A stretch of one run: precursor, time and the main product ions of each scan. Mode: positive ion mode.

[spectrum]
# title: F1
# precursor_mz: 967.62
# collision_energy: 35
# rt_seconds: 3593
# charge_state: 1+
805.67;4% | 863.82;10% | 879.71;2% | 921.72;100% | 922.79;15%

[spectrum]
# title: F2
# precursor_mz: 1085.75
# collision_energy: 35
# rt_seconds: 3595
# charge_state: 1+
545.34;17% | 561.87;15% | 563.50;11% | 564.64;10% | 678.37;9%
737.58;9% | 778.64;9% | 793.56;9% | 835.78;16% | 852.92;14%
855.18;9% | 891.63;9% | 893.64;14% | 910.56;16% | 951.88;16%
969.77;23% | 970.75;12% | 1009.90;26% | 1010.89;25% | 1028.52;11%
1042.05;10% | 1085.88;100%

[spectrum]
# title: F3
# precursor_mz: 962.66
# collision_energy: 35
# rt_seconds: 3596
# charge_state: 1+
377.60;16% | 395.25;34% | 431.74;32% | 567.31;90% | 677.45;100%
681.79;48% | 724.82;29% | 727.08;20% | 742.30;73% | 820.69;39%
821.61;20% | 907.43;20% | 916.96;47% | 933.96;35%

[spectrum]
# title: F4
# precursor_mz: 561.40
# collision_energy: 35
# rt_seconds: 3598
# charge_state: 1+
247.12;20% | 303.42;11% | 305.17;16% | 307.86;12% | 348.55;12%
397.37;12% | 419.23;15% | 425.78;31% | 434.89;18% | 439.53;29%
448.40;14% | 457.49;18% | 479.11;24% | 515.78;24% | 517.76;18%
525.10;26% | 528.69;14% | 532.17;12% | 542.13;12% | 543.42;100%
544.59;28% | 561.49;14%

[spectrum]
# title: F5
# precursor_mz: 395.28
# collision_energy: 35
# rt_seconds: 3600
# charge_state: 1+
121.02;11% | 165.17;7% | 191.32;6% | 199.06;10% | 219.23;9%
225.01;11% | 245.20;9% | 270.97;6% | 281.07;7% | 293.03;16%
301.23;5% | 311.32;6% | 321.39;26% | 332.04;8% | 339.31;15%
348.42;5% | 351.37;10% | 353.23;17% | 359.89;6% | 367.08;18%
375.99;23% | 377.28;100%

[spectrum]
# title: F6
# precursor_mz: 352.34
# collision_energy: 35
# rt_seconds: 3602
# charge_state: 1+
127.16;4% | 282.42;6% | 311.22;100% | 324.62;2% | 328.46;13%
329.17;30% | 334.25;6% | 335.38;10%

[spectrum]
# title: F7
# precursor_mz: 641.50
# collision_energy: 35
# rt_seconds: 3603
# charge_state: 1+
201.58;13% | 234.00;12% | 287.15;15% | 288.16;24% | 311.13;19%
343.30;11% | 375.23;29% | 381.19;11% | 438.47;11% | 476.96;11%
514.41;25% | 515.19;21% | 549.24;10% | 553.30;50% | 554.43;55%
567.50;12% | 594.40;20% | 596.43;20% | 605.51;15% | 613.49;13%
623.32;100% | 624.33;15%

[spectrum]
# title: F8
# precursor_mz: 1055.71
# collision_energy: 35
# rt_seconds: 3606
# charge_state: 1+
579.24;3% | 717.68;3% | 847.80;2% | 852.09;3% | 858.29;3%
863.75;3% | 909.51;3% | 951.04;3% | 951.68;7% | 953.85;4%
1001.72;3% | 1008.78;50% | 1009.79;100% | 1010.86;20% | 1015.23;4%
1019.53;3%

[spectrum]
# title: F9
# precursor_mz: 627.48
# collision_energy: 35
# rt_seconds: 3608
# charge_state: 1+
246.32;8% | 267.24;9% | 311.17;100% | 342.64;10% | 373.22;9%
375.40;10% | 392.10;9% | 483.22;31% | 485.73;10% | 499.69;11%
535.74;10% | 564.37;7% | 568.66;10% | 571.54;13% | 583.37;10%
587.35;7% | 589.17;8% | 591.56;11% | 597.49;13% | 608.27;20%
609.36;63% | 610.60;15%

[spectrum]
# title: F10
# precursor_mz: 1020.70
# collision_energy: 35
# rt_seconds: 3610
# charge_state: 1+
459.63;21% | 667.02;49% | 725.19;53% | 725.83;26% | 753.89;17%
778.60;24% | 787.33;32% | 842.14;44% | 865.11;22% | 867.74;29%
910.62;35% | 934.58;21% | 936.37;35% | 965.19;27% | 966.49;45%
975.97;36% | 984.76;55% | 988.45;18% | 992.32;23% | 998.41;35%
1002.26;100% | 1002.93;24%

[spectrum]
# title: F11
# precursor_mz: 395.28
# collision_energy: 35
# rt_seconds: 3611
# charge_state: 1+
175.15;6% | 183.11;9% | 195.10;6% | 225.21;6% | 239.46;9%
283.15;8% | 301.31;7% | 321.07;8% | 326.19;9% | 327.21;11%
339.32;19% | 349.16;9% | 351.20;7% | 352.27;7% | 353.20;9%
358.59;6% | 359.32;9% | 366.25;10% | 367.31;15% | 375.15;10%
376.40;26% | 377.35;100%

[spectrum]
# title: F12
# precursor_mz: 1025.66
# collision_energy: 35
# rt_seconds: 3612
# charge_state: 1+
863.87;3% | 921.83;10% | 922.78;2% | 933.75;3% | 979.68;100%
980.68;17%

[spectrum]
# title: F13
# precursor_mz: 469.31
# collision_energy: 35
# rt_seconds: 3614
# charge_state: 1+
168.73;10% | 241.21;9% | 246.21;9% | 275.39;13% | 283.95;9%
341.20;16% | 343.19;19% | 365.37;10% | 368.32;12% | 389.27;14%
406.06;13% | 407.82;9% | 413.22;24% | 422.25;12% | 423.18;22%
432.50;12% | 437.20;16% | 441.35;36% | 447.57;10% | 450.14;23%
451.31;100% | 454.35;11%

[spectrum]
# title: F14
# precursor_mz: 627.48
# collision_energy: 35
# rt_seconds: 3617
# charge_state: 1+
311.11;100% | 341.55;16% | 342.30;19% | 357.10;11% | 374.26;17%
419.82;8% | 442.01;11% | 501.40;10% | 503.22;9% | 521.19;10%
555.05;9% | 560.15;11% | 565.63;10% | 581.21;16% | 582.24;16%
583.11;20% | 595.51;9% | 607.49;10% | 609.08;100% | 610.19;31%
618.26;12% | 619.18;11%

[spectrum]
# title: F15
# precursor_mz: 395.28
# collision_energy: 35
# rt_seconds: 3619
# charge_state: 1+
145.21;9% | 189.08;9% | 230.23;8% | 251.11;17% | 301.41;14%
306.29;13% | 317.24;10% | 321.27;8% | 326.41;10% | 333.16;9%
337.22;12% | 338.59;26% | 339.39;12% | 349.23;15% | 351.33;10%
352.90;19% | 359.20;12% | 367.29;17% | 375.28;8% | 376.64;48%
377.30;100% | 378.28;10%

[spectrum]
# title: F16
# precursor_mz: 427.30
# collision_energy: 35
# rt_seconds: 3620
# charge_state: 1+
149.31;11% | 185.17;24% | 191.12;7% | 301.26;13% | 308.48;7%
311.24;8% | 313.37;17% | 315.28;31% | 317.17;18% | 355.30;8%
371.24;11% | 380.53;11% | 381.53;17% | 383.41;12% | 391.15;8%
395.56;7% | 398.98;20% | 407.18;10% | 408.41;47% | 409.31;100%
410.33;10% | 417.61;7%

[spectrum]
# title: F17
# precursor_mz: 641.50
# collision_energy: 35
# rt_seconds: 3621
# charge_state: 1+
339.35;15% | 343.01;31% | 357.17;23% | 417.28;11% | 446.32;11%
459.40;11% | 499.74;20% | 512.89;13% | 554.28;14% | 567.49;18%
579.52;16% | 581.14;12% | 583.55;15% | 595.09;24% | 597.41;18%
598.55;21% | 604.75;13% | 605.59;20% | 621.06;21% | 622.29;37%
623.40;100% | 627.65;12%

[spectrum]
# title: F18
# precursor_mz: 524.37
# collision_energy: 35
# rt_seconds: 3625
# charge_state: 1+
184.13;27% | 478.42;3% | 506.35;100%

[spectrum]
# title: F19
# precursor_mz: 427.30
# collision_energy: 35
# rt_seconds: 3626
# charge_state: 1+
270.70;10% | 297.26;14% | 307.10;12% | 312.89;13% | 315.16;30%
317.07;14% | 351.18;10% | 353.27;27% | 368.21;14% | 370.36;9%
371.41;17% | 381.23;83% | 383.44;12% | 385.22;9% | 391.09;8%
392.08;9% | 397.17;14% | 408.18;19% | 409.35;100% | 410.40;10%
411.24;8% | 417.89;9%

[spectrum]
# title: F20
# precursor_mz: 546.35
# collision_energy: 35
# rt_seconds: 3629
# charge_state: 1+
341.35;7% | 414.39;7% | 429.49;6% | 462.27;6% | 472.13;7%
481.78;7% | 485.24;39% | 486.65;18% | 487.36;100% | 499.37;20%
500.29;35% | 502.41;12% | 503.34;16% | 505.56;15% | 516.45;28%
517.39;10% | 518.23;8% | 519.20;7% | 527.49;22% | 528.43;32%
529.37;25% | 534.24;9%

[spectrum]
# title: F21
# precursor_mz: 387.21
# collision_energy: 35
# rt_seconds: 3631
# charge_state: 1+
267.17;54% | 284.82;6% | 323.21;2% | 341.14;100% | 369.18;4%

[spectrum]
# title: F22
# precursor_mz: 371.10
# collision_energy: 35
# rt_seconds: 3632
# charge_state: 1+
161.06;4% | 352.66;2% | 353.30;6% | 355.07;100%

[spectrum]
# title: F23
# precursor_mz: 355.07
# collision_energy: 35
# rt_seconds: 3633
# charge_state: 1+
267.03;100% | 281.16;5% | 285.02;13% | 337.23;2% | 339.01;3%

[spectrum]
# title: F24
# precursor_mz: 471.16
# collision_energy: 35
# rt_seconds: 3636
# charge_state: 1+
261.10;3% | 341.48;2% | 395.28;9% | 397.17;100% | 411.31;4%
412.16;2% | 413.49;3% | 414.48;2% | 424.67;8% | 425.31;34%
452.42;5% | 453.31;11%

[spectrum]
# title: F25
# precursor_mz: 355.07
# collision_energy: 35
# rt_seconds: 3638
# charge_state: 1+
267.01;100% | 281.19;3% | 285.02;12% | 337.17;2% | 339.05;4%

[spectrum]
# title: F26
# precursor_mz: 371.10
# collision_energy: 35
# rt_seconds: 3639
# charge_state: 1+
353.19;4% | 355.02;100%

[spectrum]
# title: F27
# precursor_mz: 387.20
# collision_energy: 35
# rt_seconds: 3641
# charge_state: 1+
267.15;55% | 284.74;5% | 323.21;3% | 341.13;100% | 368.33;3%
369.31;6%

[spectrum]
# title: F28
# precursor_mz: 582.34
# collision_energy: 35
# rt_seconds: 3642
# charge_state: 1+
298.10;2% | 311.35;5% | 341.49;2% | 441.33;100% | 563.56;3%
564.53;4% | 572.85;2%

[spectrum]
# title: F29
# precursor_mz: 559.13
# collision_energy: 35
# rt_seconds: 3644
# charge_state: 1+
293.40;15% | 297.26;14% | 337.16;14% | 375.43;14% | 442.17;15%
451.19;16% | 457.45;17% | 490.10;23% | 512.65;35% | 513.38;46%
515.08;23% | 528.61;14% | 530.36;20% | 531.26;33% | 535.40;27%
536.50;31% | 539.22;40% | 540.34;100% | 541.24;89% | 542.45;19%
543.29;44% | 550.24;39%

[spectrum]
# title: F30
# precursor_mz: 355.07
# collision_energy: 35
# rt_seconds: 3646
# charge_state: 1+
267.00;100% | 284.90;15% | 339.08;5%

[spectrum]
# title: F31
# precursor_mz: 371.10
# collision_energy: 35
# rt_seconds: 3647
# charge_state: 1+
353.20;3% | 355.02;100%

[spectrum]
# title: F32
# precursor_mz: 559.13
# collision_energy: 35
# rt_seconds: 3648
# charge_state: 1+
286.55;13% | 373.15;11% | 374.39;11% | 395.25;11% | 417.58;12%
461.46;11% | 473.36;15% | 499.44;26% | 500.62;11% | 512.23;14%
513.19;35% | 515.22;31% | 516.79;12% | 524.18;10% | 530.42;27%
531.52;21% | 538.91;17% | 540.37;67% | 541.26;100% | 542.20;22%
543.06;19% | 549.67;23%

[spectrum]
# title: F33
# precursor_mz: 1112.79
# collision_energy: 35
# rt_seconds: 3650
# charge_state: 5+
836.48;29% | 932.60;21% | 959.18;48% | 1049.70;30% | 1053.29;50%
1054.07;25% | 1171.52;49% | 1196.19;37% | 1197.18;19% | 1201.53;69%
1202.24;34% | 1225.19;100% | 1225.87;27% | 1248.52;20% | 1251.01;20%
1253.29;31% | 1259.64;25% | 1265.99;20% | 1282.18;50% | 1335.37;29%
1343.90;22% | 1438.34;21%

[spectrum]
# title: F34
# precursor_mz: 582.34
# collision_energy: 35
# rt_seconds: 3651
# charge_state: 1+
269.24;3% | 298.29;4% | 311.51;14% | 341.42;3% | 439.99;2%
441.37;100% | 482.10;5% | 517.91;3% | 523.07;3% | 535.95;4%
541.17;5% | 553.72;2% | 563.33;5% | 564.34;17% | 565.24;4%
573.87;4% | 581.99;2%

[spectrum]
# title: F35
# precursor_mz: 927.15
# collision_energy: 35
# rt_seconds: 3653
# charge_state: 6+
758.50;55% | 780.11;53% | 854.07;26% | 858.54;49% | 882.23;26%
900.50;39% | 903.84;100% | 957.60;38% | 968.46;42% | 990.65;27%
996.67;31% | 1001.03;36% | 1008.65;37% | 1110.63;32% | 1129.78;28%
1138.18;25% | 1144.39;56% | 1157.88;51% | 1179.60;54% | 1196.77;48%
1201.34;88% | 1296.68;34%

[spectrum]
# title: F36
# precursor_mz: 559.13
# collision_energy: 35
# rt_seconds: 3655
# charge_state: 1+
316.35;10% | 377.92;7% | 463.47;10% | 482.27;10% | 483.08;8%
488.60;8% | 490.44;7% | 497.28;8% | 499.82;14% | 503.52;9%
510.38;9% | 511.85;11% | 512.97;9% | 517.21;10% | 523.03;8%
524.42;10% | 539.19;25% | 540.12;26% | 541.12;100% | 542.06;7%
543.20;9% | 547.39;7%

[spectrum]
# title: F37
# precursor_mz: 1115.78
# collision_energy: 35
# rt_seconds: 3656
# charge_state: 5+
959.29;19% | 1043.62;17% | 1045.65;16% | 1056.42;27% | 1094.19;12%
1098.81;23% | 1099.90;80% | 1102.91;21% | 1103.55;100% | 1200.24;17%
1200.93;20% | 1212.96;22% | 1224.66;14% | 1229.04;49% | 1257.23;22%
1257.93;16% | 1266.08;14% | 1285.93;21% | 1334.57;15% | 1343.36;15%
1344.16;14% | 1446.34;18%

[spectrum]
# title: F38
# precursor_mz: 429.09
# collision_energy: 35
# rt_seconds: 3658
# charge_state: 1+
319.01;6% | 341.11;100% | 358.24;9% | 358.87;3% | 410.15;2%
411.20;9%

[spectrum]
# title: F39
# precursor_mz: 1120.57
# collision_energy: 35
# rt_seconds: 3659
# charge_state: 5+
934.82;37% | 959.15;27% | 1060.33;47% | 1086.08;34% | 1087.79;34%
1099.44;50% | 1100.64;42% | 1101.60;54% | 1102.45;50% | 1103.68;100%
1106.20;36% | 1107.41;31% | 1108.21;51% | 1138.29;31% | 1197.50;33%
1202.06;28% | 1227.35;28% | 1229.12;46% | 1233.66;53% | 1242.39;27%
1265.47;27% | 1353.34;27%

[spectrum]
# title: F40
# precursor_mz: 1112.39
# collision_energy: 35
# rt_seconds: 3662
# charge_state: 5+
932.59;33% | 951.46;32% | 953.38;29% | 958.94;46% | 1045.66;39%
1053.46;62% | 1171.86;26% | 1192.44;26% | 1196.26;73% | 1197.08;26%
1201.77;92% | 1224.48;35% | 1225.18;100% | 1249.04;25% | 1253.27;53%
1258.62;25% | 1281.95;60% | 1332.11;34% | 1343.63;66% | 1344.38;24%
1437.45;26% | 1438.17;53%

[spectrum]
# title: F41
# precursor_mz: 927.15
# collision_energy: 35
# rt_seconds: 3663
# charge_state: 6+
714.69;30% | 758.47;40% | 759.34;33% | 762.15;38% | 780.11;41%
858.31;54% | 881.97;33% | 896.04;33% | 900.15;100% | 903.74;71%
957.44;58% | 964.02;40% | 990.85;29% | 996.47;30% | 1008.62;32%
1009.50;36% | 1053.37;39% | 1129.46;99% | 1158.17;37% | 1179.58;34%
1196.99;30% | 1201.54;64%

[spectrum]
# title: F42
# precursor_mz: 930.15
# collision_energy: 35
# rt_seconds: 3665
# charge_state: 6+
758.12;59% | 875.33;37% | 884.62;40% | 896.71;44% | 902.93;73%
903.75;76% | 911.67;38% | 912.55;33% | 913.76;34% | 915.68;41%
917.61;71% | 946.54;39% | 960.82;100% | 976.64;42% | 989.82;50%
1027.01;49% | 1036.39;36% | 1056.42;39% | 1172.19;32% | 1182.05;32%
1200.98;34% | 1205.08;45%

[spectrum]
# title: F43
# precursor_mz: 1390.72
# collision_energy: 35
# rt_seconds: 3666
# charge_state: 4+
1107.43;27% | 1201.90;44% | 1275.89;25% | 1307.20;46% | 1311.02;32%
1340.09;38% | 1343.59;100% | 1370.40;38% | 1374.95;29% | 1405.89;31%
1480.82;80% | 1505.78;34% | 1512.48;28% | 1518.60;31% | 1541.47;34%
1561.28;60% | 1632.38;33% | 1633.03;42% | 1664.09;37% | 1706.25;39%
1812.91;26% | 1821.70;25%

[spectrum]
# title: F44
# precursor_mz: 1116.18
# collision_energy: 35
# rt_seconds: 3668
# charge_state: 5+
942.96;26% | 1052.87;20% | 1056.45;63% | 1094.48;36% | 1096.49;21%
1098.29;21% | 1099.53;59% | 1100.32;32% | 1103.40;100% | 1175.82;22%
1179.20;21% | 1184.32;34% | 1191.24;24% | 1195.09;27% | 1200.18;49%
1221.05;23% | 1224.71;40% | 1281.83;24% | 1285.60;46% | 1286.35;26%
1343.52;28% | 1344.71;20%

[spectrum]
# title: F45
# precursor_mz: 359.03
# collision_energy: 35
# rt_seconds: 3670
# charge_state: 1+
267.10;3% | 267.99;4% | 269.06;13% | 270.02;22% | 270.92;7%
283.78;2% | 287.18;3% | 288.28;2% | 298.00;4% | 313.05;11%
314.03;2% | 315.20;3% | 317.81;4% | 327.05;7% | 331.06;4%
339.08;3% | 340.39;9% | 341.01;100% | 341.91;3% | 343.03;3%
358.90;10%

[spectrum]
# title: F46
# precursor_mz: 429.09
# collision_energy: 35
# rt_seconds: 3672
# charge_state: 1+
318.99;5% | 341.02;100% | 358.17;8% | 358.87;5% | 410.43;6%
411.13;4%

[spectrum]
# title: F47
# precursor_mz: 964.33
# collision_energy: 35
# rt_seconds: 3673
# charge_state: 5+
749.67;3% | 895.79;3% | 900.71;3% | 901.36;6% | 914.99;4%
918.58;8% | 920.01;3% | 929.42;4% | 931.18;8% | 932.76;12%
934.82;29% | 937.01;3% | 938.34;100% | 939.42;2% | 983.57;5%
1041.00;3% | 1044.23;2% | 1056.82;2% | 1075.27;3% | 1097.59;3%
1147.96;6% | 1172.57;4%

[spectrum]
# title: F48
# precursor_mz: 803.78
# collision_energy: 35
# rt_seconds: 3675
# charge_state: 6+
744.12;10% | 749.75;7% | 762.64;22% | 765.77;19% | 767.25;12%
774.41;28% | 776.24;20% | 777.54;50% | 779.12;100% | 782.14;93%
785.20;9% | 855.33;17% | 878.02;10% | 885.77;9% | 895.92;10%
901.07;21% | 911.76;14% | 915.01;26% | 918.50;61% | 931.24;9%
934.65;25% | 938.35;60%

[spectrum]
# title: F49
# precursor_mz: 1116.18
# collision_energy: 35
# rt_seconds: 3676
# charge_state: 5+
1040.40;29% | 1049.34;36% | 1056.58;48% | 1090.69;42% | 1096.68;25%
1097.49;30% | 1099.82;83% | 1103.71;100% | 1147.68;43% | 1170.94;59%
1173.90;27% | 1175.78;44% | 1189.50;26% | 1213.39;50% | 1229.16;91%
1285.99;38% | 1289.71;44% | 1321.28;33% | 1327.59;25% | 1332.99;26%
1335.85;28% | 1343.57;51%

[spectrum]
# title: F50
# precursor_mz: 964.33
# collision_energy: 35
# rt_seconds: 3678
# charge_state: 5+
832.48;3% | 895.88;4% | 901.15;12% | 905.79;3% | 914.93;5%
915.87;3% | 918.56;8% | 925.59;3% | 929.88;3% | 931.47;7%
932.89;7% | 934.75;25% | 936.88;3% | 938.42;100% | 943.71;4%
944.95;3% | 951.03;4% | 983.65;3% | 1040.84;3% | 1069.35;5%
1096.73;5% | 1148.39;3%

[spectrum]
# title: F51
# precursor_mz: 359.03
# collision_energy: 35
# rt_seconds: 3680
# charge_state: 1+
267.98;4% | 269.03;17% | 269.97;16% | 271.12;9% | 286.89;2%
287.90;3% | 289.04;2% | 314.86;3% | 317.14;3% | 317.92;3%
326.94;8% | 340.99;100% | 342.21;6% | 343.14;3% | 358.85;3%

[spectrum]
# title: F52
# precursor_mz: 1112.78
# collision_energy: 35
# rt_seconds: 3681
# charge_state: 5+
836.66;32% | 959.28;81% | 1053.16;49% | 1068.09;45% | 1084.01;32%
1139.27;36% | 1166.88;47% | 1171.78;53% | 1196.45;40% | 1201.66;41%
1220.76;89% | 1224.71;100% | 1225.60;65% | 1248.95;36% | 1251.37;32%
1253.49;53% | 1265.92;49% | 1282.01;45% | 1332.44;38% | 1334.96;54%
1343.67;98% | 1438.48;44%

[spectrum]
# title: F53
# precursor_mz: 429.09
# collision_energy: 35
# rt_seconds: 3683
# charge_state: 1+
319.02;5% | 341.05;100% | 358.33;7% | 358.97;3% | 410.94;5%

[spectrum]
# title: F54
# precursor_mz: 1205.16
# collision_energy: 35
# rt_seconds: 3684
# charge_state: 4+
1126.11;62% | 1143.67;20% | 1158.98;32% | 1168.12;39% | 1171.75;22%
1172.72;100% | 1183.60;18% | 1189.12;14% | 1189.99;21% | 1230.32;26%
1292.43;25% | 1311.39;15% | 1324.09;27% | 1345.33;16% | 1367.39;27%
1368.00;30% | 1370.94;16% | 1378.04;18% | 1411.78;17% | 1418.49;15%
1458.65;14% | 1549.36;16%

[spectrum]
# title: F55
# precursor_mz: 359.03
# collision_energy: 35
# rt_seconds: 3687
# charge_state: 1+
268.28;4% | 269.17;12% | 269.99;20% | 271.01;7% | 286.04;3%
288.01;4% | 289.01;2% | 299.83;3% | 313.20;4% | 314.81;3%
317.91;5% | 327.06;8% | 330.37;3% | 340.92;100% | 342.34;2%

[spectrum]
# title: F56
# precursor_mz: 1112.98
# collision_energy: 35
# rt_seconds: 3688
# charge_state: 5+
932.60;17% | 959.10;44% | 1053.26;24% | 1069.14;19% | 1080.01;26%
1089.98;25% | 1143.24;29% | 1172.41;19% | 1195.99;22% | 1196.84;22%
1201.33;37% | 1220.98;22% | 1224.92;100% | 1248.66;17% | 1253.03;25%
1253.79;18% | 1259.18;19% | 1265.84;21% | 1281.82;48% | 1332.58;17%
1343.85;24% | 1438.57;19%

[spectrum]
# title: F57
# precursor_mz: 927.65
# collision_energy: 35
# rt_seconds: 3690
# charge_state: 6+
758.58;67% | 780.08;41% | 903.77;80% | 909.17;53% | 911.18;100%
948.91;42% | 957.45;65% | 968.66;70% | 983.84;54% | 985.58;48%
1000.45;42% | 1002.51;44% | 1016.50;48% | 1055.62;48% | 1070.91;56%
1099.05;43% | 1111.07;44% | 1157.47;50% | 1192.17;58% | 1196.89;48%
1201.00;43% | 1201.66;74%

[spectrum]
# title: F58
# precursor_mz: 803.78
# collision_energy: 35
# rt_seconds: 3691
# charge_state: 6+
765.73;23% | 776.16;52% | 777.48;90% | 779.15;87% | 781.83;83%
782.54;100% | 785.89;50% | 878.52;26% | 900.97;21% | 904.14;23%
905.05;29% | 913.90;42% | 914.85;33% | 918.70;67% | 930.40;29%
934.34;20% | 938.24;78% | 939.03;26% | 969.83;35% | 992.49;46%
1010.27;28% | 1125.85;26%

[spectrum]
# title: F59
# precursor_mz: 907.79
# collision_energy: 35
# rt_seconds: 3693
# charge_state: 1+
402.24;30% | 768.01;22% | 785.89;19% | 819.59;45% | 826.73;24%
845.61;24% | 847.04;21% | 848.70;24% | 850.40;37% | 859.60;28%
860.94;27% | 863.55;18% | 871.52;28% | 882.35;39% | 886.19;26%
887.24;27% | 888.35;22% | 889.28;48% | 891.30;100% | 892.62;24%
894.05;42% | 895.61;20%

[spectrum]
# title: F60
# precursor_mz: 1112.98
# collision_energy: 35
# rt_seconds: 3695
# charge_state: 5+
953.36;38% | 959.10;42% | 1047.97;29% | 1049.90;30% | 1053.43;69%
1065.28;38% | 1092.50;50% | 1093.45;29% | 1134.70;28% | 1166.85;27%
1167.78;41% | 1171.75;55% | 1176.78;35% | 1183.87;38% | 1189.15;30%
1195.28;42% | 1201.44;47% | 1202.76;29% | 1216.35;34% | 1225.34;100%
1253.66;47% | 1282.07;39%

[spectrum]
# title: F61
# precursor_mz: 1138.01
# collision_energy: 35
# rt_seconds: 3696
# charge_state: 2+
1090.06;26% | 1095.60;34% | 1119.35;42% | 1120.19;31% | 1161.92;34%
1177.51;36% | 1184.86;36% | 1198.72;46% | 1200.93;48% | 1202.22;26%
1204.17;31% | 1207.67;100% | 1208.36;33% | 1220.89;36% | 1238.44;43%
1242.81;69% | 1244.60;31% | 1278.64;31% | 1294.13;78% | 1320.98;29%
1332.26;28% | 1406.96;34%

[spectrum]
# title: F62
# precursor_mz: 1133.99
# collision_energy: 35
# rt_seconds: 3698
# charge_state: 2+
1033.58;31% | 1102.89;40% | 1113.12;41% | 1114.91;27% | 1172.13;31%
1175.84;52% | 1176.96;39% | 1181.86;31% | 1184.13;29% | 1191.81;27%
1194.41;33% | 1196.17;60% | 1200.04;100% | 1224.62;77% | 1227.96;67%
1234.09;47% | 1263.50;28% | 1282.76;30% | 1314.53;25% | 1326.78;30%
1349.23;28% | 1370.30;28%

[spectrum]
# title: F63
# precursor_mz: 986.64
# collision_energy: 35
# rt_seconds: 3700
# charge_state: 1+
403.10;19% | 621.77;17% | 636.61;22% | 842.25;26% | 873.72;18%
887.21;31% | 888.66;23% | 892.33;25% | 906.89;22% | 931.18;19%
936.59;20% | 940.70;26% | 942.60;18% | 948.47;20% | 954.68;19%
960.13;51% | 963.91;46% | 968.26;100% | 969.52;57% | 970.37;99%
971.27;50% | 973.39;94%

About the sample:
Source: Homo sapiens
Acquired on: Thermo LTQ XL
Study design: In-gel proteomic characterization of pooled exercise-induced sweat to deepen coverage of the sweat protein content. Pooled sweat was separated on two SDS-PAGE gels with different loading (peptide-based vs protein-based), and gel slices were analysed.
Preparation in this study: Sweat pooled, frozen, lyophilized; SDS-PAGE in 2 gels (175 ug peptides or 2 ug protein), slices excised, in-gel digested, reversed-phase nanoLC-MS/MS (Easy-Spray PepMap) on LTQ XL.
Material: sweat
Treatment: exercise on treadmill
Fraction: gel slice B
Method: gel loaded with 2ug_Protein
Title: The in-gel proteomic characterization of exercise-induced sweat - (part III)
